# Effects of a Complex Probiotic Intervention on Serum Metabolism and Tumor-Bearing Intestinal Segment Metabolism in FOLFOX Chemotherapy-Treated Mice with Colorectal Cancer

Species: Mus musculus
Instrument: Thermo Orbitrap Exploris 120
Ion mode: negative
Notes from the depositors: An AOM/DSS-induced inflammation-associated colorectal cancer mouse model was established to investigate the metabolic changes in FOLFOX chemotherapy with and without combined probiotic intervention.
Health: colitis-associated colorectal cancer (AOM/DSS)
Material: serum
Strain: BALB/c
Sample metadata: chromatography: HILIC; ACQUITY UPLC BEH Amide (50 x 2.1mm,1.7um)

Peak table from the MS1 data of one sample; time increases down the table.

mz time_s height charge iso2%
460.057 229 2.1e4 - -
509.019 229 2.1e4 - -
174.040 230 5.3e5 - -
320.046 230 1.9e4 - -
404.103 231 1.1e5 - -
131.082 231 9.8e4 - -
401.129 231 3.8e4 - -
420.096 231 3.0e4 - -
342.138 231 2.8e4 - -
278.072 231 2.8e4 - -
442.078 231 2.5e4 - -
196.069 231 2.2e4 - -
259.065 232 1.3e5 1 -
367.104 232 7.5e4 - -
256.090 232 6.2e4 1 -
174.088 233 3.5e5 1 -
237.083 233 6.2e4 - -
152.059 233 5.2e5 - -
231.023 233 9.5e4 - -
237.036 233 8.4e4 - -
250.030 233 4.3e4 - -
256.044 233 4.2e4 - -
147.049 233 3.3e4 - -
330.031 233 3.2e4 - -
365.057 233 3.2e4 - -
307.113 233 3.1e4 - -
332.033 233 3.0e4 - -
168.027 233 2.9e4 - -
343.076 233 2.2e4 - -
372.025 233 2.1e4 - -
338.047 233 2.1e4 - -
359.043 233 2.1e4 - -
414.036 233 2.0e4 - -
321.094 233 1.9e4 - -
300.084 237 3.4e5 - -
226.048 237 3.0e5 - -
101.024 237 1.9e5 - -
322.066 237 5.4e4 - -
167.931 237 3.4e4 - -
147.962 237 3.4e4 - -
321.062 237 3.0e4 - -
466.953 237 2.0e4 - -
217.082 238 3.1e4 - -
239.114 241 9.0e4 - -
146.973 241 2.4e4 - -
324.092 241 2.1e4 - -
360.989 241 2.0e4 - -
508.963 242 3.1e4 - -
463.011 242 2.9e4 - -
442.991 242 2.7e4 - -
386.031 242 2.3e4 - -
232.978 242 3.3e4 - -
146.973 242 2.4e4 - -
162.939 243 4.1e4 - -
426.960 243 3.9e4 - -
146.959 243 2.9e4 - -
247.092 243 2.4e4 - -
173.957 243 2.2e4 - -
225.098 244 7.9e4 - -
235.953 245 2.9e5 - -
236.952 245 3.2e4 - -
314.929 245 3.2e4 - -
381.008 245 2.4e4 - -
270.938 247 1.1e6 - -
366.925 247 5.8e5 - -
194.905 247 5.2e5 - -
348.915 247 3.2e5 - -
89.024 247 1.7e6 1 -
130.087 247 1.8e5 - -
102.056 247 4.8e4 - -
142.050 247 4.8e4 - -
203.066 247 3.6e4 - -
129.055 247 3.3e4 - -
199.169 247 2.9e4 - -
182.988 247 2.8e4 - -
141.016 248 1.7e6 - -
195.926 248 1.4e6 - -
336.857 248 1.2e6 - -
176.916 248 1.1e6 - -
254.893 248 9.5e5 - -
456.806 248 9.4e5 - -
97.959 248 6.6e5 - -
472.780 248 4.9e5 - -
314.875 248 4.7e5 - -
352.831 248 3.1e5 - -
292.893 248 3.1e5 - -
314.859 248 2.5e5 - -
118.941 248 2.5e5 - -
232.882 248 2.4e5 - -
73.029 248 2.3e5 - -
218.904 248 2.2e5 - -
103.040 248 2.1e5 - -
176.933 248 2.0e5 - -
179.881 248 1.8e5 - -
458.801 248 1.7e5 - -
327.232 248 1.6e5 1 -
338.852 248 1.6e5 - -
112.051 248 1.3e5 - -
88.040 248 1.3e5 - -
330.839 248 1.2e5 - -
123.901 248 1.2e5 - -
94.980 248 1.1e5 - -
594.725 248 9.6e4 - -
488.754 248 9.3e4 - -
354.828 248 9.2e4 - -
114.055 248 8.0e4 - -
113.024 248 7.8e4 - -
156.926 248 7.7e4 - -
251.866 248 7.4e4 - -
178.962 248 7.2e4 - -
128.035 248 6.6e4 - -
90.009 248 6.5e4 - -
294.885 248 6.4e4 - -
71.013 248 6.1e4 - -
125.899 248 5.8e4 - -
125.024 248 5.7e4 - -
122.024 248 5.2e4 - -
281.239 248 4.6e4 - -
234.879 248 4.6e4 - -
143.107 248 3.8e4 - -
223.027 248 3.7e4 - -
185.056 248 3.5e4 - -
418.324 248 3.3e4 - -
133.105 248 3.0e4 - -
325.183 248 2.9e4 - -
271.226 248 2.9e4 - -
110.024 248 2.8e4 - -
203.022 248 2.7e4 - -
199.133 248 2.4e4 - -
164.071 248 2.4e4 - -
485.067 248 2.3e4 - -
127.897 248 2.2e4 - -
134.046 248 2.1e4 - -
270.251 248 2.0e4 - -
592.729 249 3.9e5 - -
576.755 249 3.8e5 - -
196.884 249 2.5e5 - -
158.993 249 2.4e5 - -
696.704 249 2.1e5 - -
96.954 249 1.7e5 - -
712.677 249 1.7e5 - -
175.936 249 1.7e5 - -
116.071 249 1.7e5 - -
474.777 249 1.6e5 - -
312.880 249 1.2e5 - -
578.751 249 1.1e5 - -
131.034 249 9.5e4 - -
608.703 249 8.5e4 - -
227.201 249 8.3e4 - -
295.226 249 8.0e4 - -
112.985 249 5.8e4 - -
75.008 249 5.5e4 - -
111.019 249 5.5e4 - -
171.910 249 4.6e4 - -
534.783 249 4.3e4 - -
256.959 249 4.3e4 - -
112.040 249 4.2e4 - -
254.220 249 3.9e4 - -
307.263 249 3.5e4 - -
162.982 249 3.4e4 - -
157.123 249 3.3e4 - -
298.245 249 2.5e4 - -
116.035 249 2.2e4 - -
143.071 249 2.2e4 - -
286.971 249 2.2e4 - -
254.910 250 4.3e5 - -
274.103 250 3.2e5 - -
304.981 250 3.1e5 - -
348.901 250 2.5e5 - -
358.838 250 1.6e5 - -
478.788 250 1.1e5 - -
374.813 250 8.9e4 - -
238.890 250 8.9e4 - -
494.762 250 8.1e4 - -
121.029 250 7.5e4 - -
112.937 250 7.4e4 - -
372.070 250 6.1e4 - -
356.887 250 5.9e4 - -
87.008 250 4.6e4 - -
218.943 250 4.3e4 - -
138.970 250 4.1e4 - -
102.027 250 3.2e4 - -
220.178 250 3.1e4 - -
99.008 250 2.9e4 - -
434.864 250 2.8e4 - -
296.920 250 2.2e4 - -
130.050 250 2.1e4 - -
157.086 250 2.0e4 - -
297.279 250 1.9e4 - -
366.926 250 1.6e6 1 9
289.948 250 8.6e5 1 -
348.915 250 8.1e5 1 -
330.995 250 7.9e5 1 6
269.941 250 6.4e5 - -
272.882 250 5.2e5 - -
290.945 250 4.5e5 - -
198.953 250 3.9e5 - -
365.929 250 3.7e5 - -
312.854 250 3.1e5 - -
271.937 250 2.9e5 1 -
